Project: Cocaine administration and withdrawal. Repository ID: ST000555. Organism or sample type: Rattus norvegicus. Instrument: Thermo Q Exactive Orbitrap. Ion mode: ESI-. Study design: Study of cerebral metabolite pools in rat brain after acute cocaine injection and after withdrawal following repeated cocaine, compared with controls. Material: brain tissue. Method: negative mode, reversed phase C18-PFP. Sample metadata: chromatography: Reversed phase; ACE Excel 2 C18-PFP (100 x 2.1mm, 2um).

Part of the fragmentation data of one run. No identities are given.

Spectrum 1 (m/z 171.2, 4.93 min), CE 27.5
171.1 100
127.0 1
153.0 1

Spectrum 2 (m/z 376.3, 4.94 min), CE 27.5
358.3 100
343.1 48
359.4 32
301.1 22
360.2 22
357.2 20
257.3 18
344.2 14
311.1 14
234.1 13
332.3 13
314.2 12
345.2 11
331.3 8
294.2 8
302.3 7
298.1 5
361.4 5

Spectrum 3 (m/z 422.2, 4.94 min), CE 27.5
316.2 100
123.9 47
256.1 32
232.1 23
203.1 23
317.1 15
314.2 6
150.9 5
229.1 4
231.2 4
377.2 4
404.2 4
406.3 4
257.1 3

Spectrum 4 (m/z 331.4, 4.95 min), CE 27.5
313.3 100
314.3 25
273.0 6
331.3 5

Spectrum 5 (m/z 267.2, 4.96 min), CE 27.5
179.1 100
249.1 55
223.2 44
157.1 32
181.0 21
180.1 15
195.0 11
166.9 11
267.3 10
205.2 9
169.2 7
224.3 7
250.3 6
85.0 6
248.2 5
221.0 5
204.3 4
222.3 4

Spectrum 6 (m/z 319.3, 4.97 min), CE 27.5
301.3 100
275.1 17
302.3 14
257.2 10
276.3 5

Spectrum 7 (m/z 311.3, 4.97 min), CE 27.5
293.3 100
292.2 23
211.2 22
171.1 18
294.2 17
197.1 17
275.2 15
210.1 12
201.2 10
266.9 10
249.2 9
227.0 6
209.0 6
181.2 5
199.1 4
198.0 4
169.1 4
268.2 3

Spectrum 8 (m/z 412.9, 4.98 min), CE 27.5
369.0 100

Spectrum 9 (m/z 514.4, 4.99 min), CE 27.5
514.3 100
496.3 6
353.3 6
371.5 3
354.4 2
497.4 2
432.4 2
450.3 1
370.5 1
412.3 1
512.3 1
430.6 1
413.4 1
335.4 1
394.4 1
369.3 1
351.2 1
451.3 1

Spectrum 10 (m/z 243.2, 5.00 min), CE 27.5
197.2 100
225.2 22
223.2 17
127.1 15
207.2 15
99.1 8
224.2 7
198.2 7
243.3 6
97.0 4

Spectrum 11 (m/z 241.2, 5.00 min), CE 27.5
223.1 100
157.1 26
197.2 15
82.9 12
139.0 5
224.1 4

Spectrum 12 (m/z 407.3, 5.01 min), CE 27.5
345.3 100
343.2 68
346.3 21
344.3 17
353.2 15
371.2 11
289.3 10
327.3 10
389.3 7
325.3 7
251.2 5
354.2 4
372.3 3

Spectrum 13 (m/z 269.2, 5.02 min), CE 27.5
251.1 100
169.1 45
252.2 10
223.2 9
171.1 7
197.2 4
170.0 3

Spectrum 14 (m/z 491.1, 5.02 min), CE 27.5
429.4 100
473.2 65
428.8 22
472.6 12
491.3 7
447.3 5
407.3 5
433.3 4
455.6 4
452.5 3

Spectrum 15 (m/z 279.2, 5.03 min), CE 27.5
261.1 100
233.1 95
234.1 4

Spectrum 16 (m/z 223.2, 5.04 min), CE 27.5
141.1 100
96.0 17
124.0 12
205.1 8
195.1 7
223.0 4

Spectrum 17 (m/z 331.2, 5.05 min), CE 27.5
313.3 100
314.2 24
331.3 6

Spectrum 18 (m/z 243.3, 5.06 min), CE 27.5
197.1 100
141.1 13
225.2 13
198.1 11
207.2 7
223.1 7
85.0 3

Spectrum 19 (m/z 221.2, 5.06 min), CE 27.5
177.1 100
203.1 8
123.0 6

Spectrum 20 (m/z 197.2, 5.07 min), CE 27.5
197.1 100
179.1 18
165.0 4
153.1 2
83.0 1
180.0 1
169.1 1

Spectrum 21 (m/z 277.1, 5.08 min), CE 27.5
233.1 100
205.1 60

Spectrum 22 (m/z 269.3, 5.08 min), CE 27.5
251.1 100
225.2 65
141.0 38
157.0 33
252.2 24
139.0 21
127.1 13
155.1 11
226.2 9
223.2 8
250.5 7
269.2 4

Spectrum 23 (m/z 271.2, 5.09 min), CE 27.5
253.3 100
225.2 87
211.2 31
226.2 26
252.3 22
254.2 13
212.3 6
271.3 6
269.2 5
209.2 4
183.1 3

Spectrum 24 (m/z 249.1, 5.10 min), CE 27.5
205.1 100
206.1 9

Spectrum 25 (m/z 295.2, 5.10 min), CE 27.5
277.2 100
185.0 66
278.3 14
188.9 9
251.2 8
237.2 4
186.2 4
209.1 3

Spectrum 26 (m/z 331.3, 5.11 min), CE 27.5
313.3 100
314.2 25
331.3 5

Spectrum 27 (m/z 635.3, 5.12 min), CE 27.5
407.2 100
481.3 31
543.3 19
408.2 18
307.0 12
463.3 7
482.2 5
381.0 5
253.3 4
544.3 3

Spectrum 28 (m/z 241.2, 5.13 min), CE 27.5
141.1 100

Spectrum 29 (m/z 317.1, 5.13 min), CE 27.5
273.2 100

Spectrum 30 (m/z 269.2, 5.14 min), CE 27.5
225.2 100
251.2 35
226.3 15
127.1 12
111.0 9
155.0 9
252.3 4
157.0 3
